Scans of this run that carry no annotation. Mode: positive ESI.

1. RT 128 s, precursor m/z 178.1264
101.0021 30
102.9469 21
119.0458 100
121.1013 26
126.9730 16
132.0031 28
136.9272 20
149.0116 39
150.0139 23
155.9724 19

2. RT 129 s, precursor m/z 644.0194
175.0110 71
195.1050 47
362.9409 55
379.7384 47
417.9182 58
426.7370 74
435.9818 45
453.8037 42
516.9918 47
521.9995 50
561.8705 55
581.6132 100
592.7521 53
602.0236 66
622.0241 42
639.9207 42
641.0047 84

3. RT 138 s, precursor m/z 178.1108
84.9581 36
91.0523 100
96.9362 50
99.0032 54
116.9760 54
118.9227 62
119.0470 72
122.0139 58
129.0655 34
132.9540 68
150.0142 48
153.9559 46
172.0267 72
172.9517 36

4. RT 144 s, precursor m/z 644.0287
434.9666 42
475.9928 36
480.9435 26
488.8929 32
497.9302 44
506.5100 36
522.9135 52
532.9690 47
536.0212 30
551.9725 41
599.7388 32
601.9904 41
602.0289 65
603.0618 24
620.9277 41
630.0518 26
639.9613 24
641.0022 100

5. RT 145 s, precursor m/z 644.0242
170.0008 100
204.8434 51
287.0452 44
310.8564 65
346.0051 42
353.9572 65
359.8657 65
406.3028 70
423.0384 49
460.1674 70
477.4692 51
504.8307 40
509.8523 37
514.6955 91
517.9908 54
519.0070 58
524.8369 49
525.9037 56
603.0156 49
609.0474 58
641.0018 42

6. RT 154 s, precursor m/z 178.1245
119.0477 33
149.0132 23
155.1069 6
159.9673 10
178.1224 100

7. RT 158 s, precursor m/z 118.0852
115.0556 8
118.0853 100

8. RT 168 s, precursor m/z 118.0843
76.9305 7
97.0193 6
118.0860 100

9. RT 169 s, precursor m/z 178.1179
99.0031 11
119.0434 24
120.0485 10
130.9988 7
134.9424 8
143.0843 7
145.0669 9
161.0939 10
178.1207 100

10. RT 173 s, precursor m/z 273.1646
142.9444 5
146.9031 11
190.9985 7
212.2017 5
213.9986 10
260.0283 5
271.1576 9
273.1660 100

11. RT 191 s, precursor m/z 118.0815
76.9307 3
100.1111 6
102.0466 4
118.0842 100

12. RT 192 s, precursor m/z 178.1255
103.0366 51
115.0446 59
116.9864 51
118.9202 49
119.0500 100
121.0478 45
130.9971 49
135.9475 71
136.9328 33
145.9816 59
149.0116 78
153.9783 51
174.9948 71

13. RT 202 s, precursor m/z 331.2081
136.9993 5
138.9303 7
171.0797 5
175.0201 5
218.0622 5
229.0284 6
257.1270 5
259.1222 6
265.8802 5
273.1759 3
276.8729 8
298.9897 6
302.8645 4
321.2060 5
329.1953 12
331.2060 100

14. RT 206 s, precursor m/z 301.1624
118.9389 8
137.0081 9
145.0972 7
146.9786 10
150.1347 7
161.1318 6
169.0464 6
176.0994 10
196.0590 7
204.0002 7
218.0198 13
233.9510 8
250.9722 8
261.0545 6
265.0237 8
274.8904 7
283.1640 7
288.9124 12
299.0987 7
299.3647 5
301.1612 100

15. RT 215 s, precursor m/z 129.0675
128.0632 48
128.9468 7
129.0695 100

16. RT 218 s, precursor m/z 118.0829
76.9265 3
94.9363 2
104.9367 2
118.0841 100

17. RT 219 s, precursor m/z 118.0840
115.0518 5
118.0859 100

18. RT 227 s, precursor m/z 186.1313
89.0398 5
100.0606 5
109.0395 6
116.9664 6
124.0848 7
127.0938 15
145.0832 5
145.1037 13
145.9826 6
147.0778 4
162.9730 6
163.1143 100
164.1102 4
177.0974 8
181.1225 20
181.9498 7
182.1273 8

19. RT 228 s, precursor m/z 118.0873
115.0526 4
116.0555 9
118.0847 100

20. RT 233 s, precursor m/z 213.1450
84.9570 8
112.0808 7
131.9280 11
137.0935 10
143.9966 8
146.0071 7
156.9543 9
166.1108 9
172.9404 7
175.9273 9
190.0003 5
210.8705 6
213.1453 100

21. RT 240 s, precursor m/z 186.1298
77.0046 6
79.0204 14
117.9807 8
127.0962 8
135.0828 9
136.9514 8
139.0641 9
145.1038 7
161.9707 7
163.0857 16
163.1149 100
166.9815 7
168.9163 6
181.1259 19
186.1277 9

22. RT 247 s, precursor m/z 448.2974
121.9658 43
185.1313 37
208.9667 50
247.0861 35
296.0016 43
296.7936 57
333.0601 74
334.9221 65
385.9792 100
386.9249 41
400.1391 63
400.2239 43
404.9907 48
423.9056 39
427.2611 43
429.3695 39
429.9386 54
448.2999 100

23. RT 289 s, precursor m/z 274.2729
105.0691 6
161.1310 9
174.0408 6
177.0861 6
188.9617 7
197.1284 8
198.0497 10
199.1012 7
200.1931 6
211.1655 6
226.1046 6
256.2599 14
259.9187 7
262.9048 10
274.2758 100

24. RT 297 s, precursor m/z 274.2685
88.0759 7
121.0968 8
132.9560 10
143.0779 6
156.0645 11
175.0614 8
179.1075 7
183.0477 11
197.1393 10
232.1204 10
234.0670 7
274.2720 100

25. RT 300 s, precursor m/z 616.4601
117.0893 100
149.0229 49
175.1344 41
223.9329 48
225.9326 61
243.9383 42
245.9362 50
248.9155 56
249.8991 43
287.9519 46
288.9389 39
289.9357 39
290.9397 51
311.9455 49
349.9629 43
351.9590 37
373.9633 53
413.9743 58
475.9976 41
506.0461 39
540.0035 67
599.4333 72

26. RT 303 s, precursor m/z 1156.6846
197.1234 10
214.0807 18
232.0895 12
362.2061 10
425.2385 23
443.2381 25
488.2594 10
489.2639 11
538.3283 47
539.3284 21
556.3198 16
556.3461 17
584.9433 10
601.3517 26
669.4197 18
697.4083 9
714.4401 11
858.5035 16
945.5261 30
946.5430 26
1141.0320 9
1156.6863 100

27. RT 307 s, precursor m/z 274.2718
106.0866 15
152.9798 7
168.9648 10
185.1305 11
230.2518 8
256.2629 7
274.2746 100

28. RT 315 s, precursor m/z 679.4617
125.0330 6
244.0249 6
301.9892 6
317.1783 5
320.9946 6
362.8051 6
365.1895 6
382.9826 5
389.2427 4
401.3535 6
434.3369 4
479.0497 5
493.1305 6
538.5182 5
551.1168 6
551.3491 6
599.6260 9
604.7802 6
653.0400 6
655.0482 4
656.0709 6
679.4651 100

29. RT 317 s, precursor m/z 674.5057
117.0903 58
117.9946 21
118.0944 24
119.0950 26
157.1187 27
175.1340 40
202.9974 24
233.1707 44
291.2053 20
331.0155 14
343.7060 25
371.7908 19
393.0071 26
399.1571 17
431.2446 19
445.0709 17
456.7917 31
512.1267 19
601.7468 15
611.3623 15
657.4825 22
674.5130 100

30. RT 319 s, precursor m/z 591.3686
118.9142 8
140.0638 8
143.0056 9
218.0205 12
242.2797 8
279.8329 8
391.2157 9
463.0126 9
477.2106 6
490.1068 8
490.9550 5
545.2908 9
545.3516 7
546.3728 15
552.9282 5
568.2061 8
569.1143 9
588.4268 7
591.3716 100

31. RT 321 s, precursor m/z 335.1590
80.9442 8
99.0383 7
149.0941 10
153.1430 9
163.1475 7
164.9806 6
165.0905 7
166.0238 6
166.8641 6
167.0386 6
203.9973 10
227.1993 10
245.0898 8
280.2358 6
287.0056 6
294.1479 10
297.0519 6
311.0830 6
311.8948 8
333.1118 7
333.1547 6
335.1613 100

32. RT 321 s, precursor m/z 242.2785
81.0688 100
85.0987 42
98.0980 51
127.0475 60
198.0023 47

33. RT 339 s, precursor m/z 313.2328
81.0683 8
113.0769 6
121.0643 7
167.0761 10
189.0410 5
214.9399 5
221.1916 9
231.9691 13
247.0567 7
275.0599 7
283.0312 8
311.1981 5
313.2349 100

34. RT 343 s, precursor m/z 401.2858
80.9455 6
90.9763 6
128.0200 5
133.9670 12
139.0541 6
164.9265 4
191.0789 6
220.8877 5
235.2018 5
245.9378 5
251.0108 4
325.2060 4
360.1892 5
368.2038 7
378.0023 10
383.3266 4
401.2884 100

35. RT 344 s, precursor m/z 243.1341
85.0995 100
90.9707 11
111.0769 17
133.0247 22
184.2081 20
203.9848 14
213.8221 10

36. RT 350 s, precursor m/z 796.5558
152.9722 8
195.8079 6
215.1398 10
230.1555 14
248.1620 9
278.1291 9
369.2076 10
435.9777 8
470.1865 10
587.2313 6
627.1220 10
676.9037 9
678.5997 9
703.9814 7
725.0205 6
729.9388 7
735.8126 10
737.9160 7
753.0066 6
792.6037 8
794.9906 8
796.5490 100

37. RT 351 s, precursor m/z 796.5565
101.0943 5
171.0155 4
192.0939 5
233.0077 3
259.1399 4
374.0390 4
376.3922 5
387.2249 4
406.8541 3
509.8969 3
517.0048 4
538.2025 5
552.4645 5
563.3854 4
586.1609 3
604.5320 3
621.4155 4
683.0798 5
731.3660 3
754.0342 3
771.0349 4
796.5475 100

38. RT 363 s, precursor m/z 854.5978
100.0821 22
165.0134 19
233.1062 17
283.0358 13
305.9312 15
317.0870 15
326.8787 12
349.1947 11
379.9109 13
414.4844 21
435.2812 12
442.9728 13
537.1647 17
563.3113 16
591.8882 20
752.9906 11
787.9903 16
789.0922 13
815.1020 12
854.5994 100

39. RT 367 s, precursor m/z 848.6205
213.0559 83
218.1480 74
284.9198 100
343.2198 66
357.1168 51
359.1927 80
407.2957 100
459.8799 66
488.9611 69
507.9480 86
543.2298 80
545.0571 46
579.0126 74
740.5938 74
761.9002 49
767.3765 51
791.5305 51
794.8859 54
795.3953 69
809.0318 51
810.0113 80
822.9672 63

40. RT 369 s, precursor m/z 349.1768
125.0158 9
167.9122 6
253.0820 15
283.1551 10
307.2057 7
347.1600 5
349.1738 100

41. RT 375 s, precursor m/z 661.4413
112.9982 7
133.0904 10
211.0932 6
227.1960 11
257.1074 4
325.8290 4
336.3098 4
341.1865 6
390.0515 5
435.2025 8
442.7917 6
443.0947 6
494.3102 5
552.9993 8
618.2855 5
636.9587 5
650.2899 5
658.4721 8
659.2266 4
659.4541 8
659.8716 5
661.4454 100

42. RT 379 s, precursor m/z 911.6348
117.0929 10
121.9670 6
123.0832 11
175.1268 10
200.8945 8
205.1070 10
220.0665 7
225.0730 15
242.9329 12
380.8026 8
397.1134 9
400.2492 11
421.8304 7
433.0461 8
447.2297 8
640.3728 6
730.2708 6
846.2374 6
851.5826 8
852.9884 6
907.6746 16
911.6243 100

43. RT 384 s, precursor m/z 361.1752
162.9957 7
173.0626 5
178.9641 6
224.9805 10
227.2176 8
260.1089 7
265.2595 8
293.2267 7
304.9195 9
361.1758 100

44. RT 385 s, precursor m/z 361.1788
80.9430 8
97.0105 7
133.0328 8
133.0869 13
181.1660 9
217.9696 7
242.2755 6
256.2337 10
278.2237 7
281.0084 8
301.9008 6
323.3192 7
359.2041 7
361.1772 100

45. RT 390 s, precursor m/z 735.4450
87.0420 17
150.9438 8
164.9283 9
198.0883 7
208.9886 8
242.2828 6
281.1637 7
297.1575 10
357.2221 10
363.9309 11
392.9843 6
472.9500 5
606.4985 7
643.4202 8
689.4344 16
690.4501 9
691.4426 11
691.9010 6
733.4582 7
735.4515 100

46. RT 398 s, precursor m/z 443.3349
128.9548 5
168.9942 6
169.0604 5
173.1258 6
278.8285 6
343.1617 8
399.7703 10
441.1895 8
443.3310 100

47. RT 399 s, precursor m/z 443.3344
80.9480 6
191.1877 10
240.1586 6
325.1244 5
385.8509 5
402.8522 7
425.3177 6
438.2095 6
441.3319 10
443.3332 100

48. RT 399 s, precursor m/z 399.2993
145.0353 45
199.0709 100
201.8129 58
256.1540 60
283.2602 65
302.1376 58
335.1317 40

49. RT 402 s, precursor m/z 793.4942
87.0426 9
195.1467 10
203.1254 12
221.0911 7
242.2876 8
359.2589 8
443.0883 8
458.1850 7
492.2268 6
505.3387 6
558.1197 6
620.1389 8
689.3843 6
689.4440 6
747.4338 7
747.5047 19
776.9280 6
789.3843 6
789.5275 15
790.5594 10
790.6166 9
793.4974 100

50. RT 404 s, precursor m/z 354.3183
75.0222 16
139.1438 10
145.0974 13
147.0778 12
161.0936 13
164.0312 10
185.2204 10
208.9931 16
218.1068 11
230.1380 12
308.2266 19
313.2955 13
315.1589 9
331.3065 100
332.3020 13
334.3648 10
352.0460 22
354.3185 25

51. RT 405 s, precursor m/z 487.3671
134.0869 59
142.9447 56
233.2240 59
246.0617 90
306.9567 67
372.1338 100
418.1679 62
422.1893 56
442.0192 87
443.3250 54
444.8951 51
449.7321 41
452.3538 44
452.5544 100
467.3813 46
479.7642 85
485.5141 46

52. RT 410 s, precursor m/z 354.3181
77.0063 65
80.9480 34
89.0185 57
89.0418 30
91.0499 31
97.0424 23
99.0502 32
111.0028 21
111.0591 29
114.0767 43
175.1288 24
186.1711 24
259.2141 32
285.1793 24
309.2375 27
313.2934 43
331.2556 24
331.3003 100
332.3130 37
349.3163 17
354.3212 81

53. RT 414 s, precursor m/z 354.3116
75.0260 28
77.0039 55
79.0088 20
82.9446 26
83.0858 27
98.1029 20
101.0406 43
118.0696 18
121.0620 19
157.1056 26
223.2383 21
227.1828 18
231.1440 24
238.8694 18
282.2888 20
295.2732 15
313.2582 15
331.3028 100
332.3024 30
349.3129 24
354.3109 48

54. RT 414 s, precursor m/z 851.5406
87.0345 9
88.0468 8
145.0758 10
299.9259 10
306.7626 6
318.1729 8
330.7233 5
363.2255 7
506.9041 5
569.9891 6
631.4377 6
666.4298 7
730.8011 8
730.8920 5
761.5239 7
805.4784 11
805.5262 14
808.0018 18
816.7330 7
845.5613 8
847.5806 10
851.5311 100

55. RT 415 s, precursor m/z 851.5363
117.0915 7
230.0793 7
343.2112 7
361.1764 8
459.2659 7
482.7402 6
518.1506 6
595.1245 9
625.2131 6
685.0198 7
720.4943 7
747.4872 6
748.4595 5
759.5421 8
790.0839 6
791.0650 6
794.4186 10
805.5280 21
813.0047 8
832.9812 7
846.9108 6
851.5399 100

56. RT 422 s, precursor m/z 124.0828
84.0443 6
113.9620 5
124.0861 100

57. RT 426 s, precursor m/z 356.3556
75.0250 16
83.0869 10
95.0849 22
97.0979 9
99.1141 10
100.0747 15
113.0834 9
117.0731 26
128.0887 12
131.0890 20
132.0761 10
135.0679 8
296.7899 10
298.7851 9
304.3091 10
322.3036 14
331.3049 64
332.3065 33
333.3132 16
338.3419 100
339.3496 31
354.3214 29

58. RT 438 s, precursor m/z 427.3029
148.9231 5
152.9986 5
289.1349 5
313.0554 7
324.3240 13
336.3313 4
385.7894 5
408.3484 5
424.0917 6
425.1668 6
425.2864 6
427.3035 100

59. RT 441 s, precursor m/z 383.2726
98.0636 7
143.0175 9
144.0174 9
171.1133 8
258.1226 7
267.1174 7
281.3000 11
337.2568 5
338.1441 8
353.7975 5
381.1343 6
381.2871 14
381.3278 7
383.2760 100

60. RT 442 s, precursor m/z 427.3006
164.9237 5
241.1619 5
370.0800 7
425.2911 10
425.7603 10
427.3040 100

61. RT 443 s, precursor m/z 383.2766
173.1276 4
199.0757 5
213.1611 4
213.8718 4
226.2046 3
268.2627 6
297.0759 4
321.2361 4
321.3673 10
323.1592 5
341.1973 4
365.2916 4
381.1899 4
381.2525 6
381.2983 5
383.2735 100

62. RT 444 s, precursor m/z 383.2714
87.0433 12
111.1126 6
206.1573 5
257.0770 4
321.2047 5
367.3440 3
381.2855 5
381.3360 5
383.2771 100

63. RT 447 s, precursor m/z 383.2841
326.8080 69
381.3248 100

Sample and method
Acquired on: maXis
Study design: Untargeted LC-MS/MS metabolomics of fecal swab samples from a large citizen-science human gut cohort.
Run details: run type: blank
Data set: AmericanGut3K dataset
Tags: Fecal
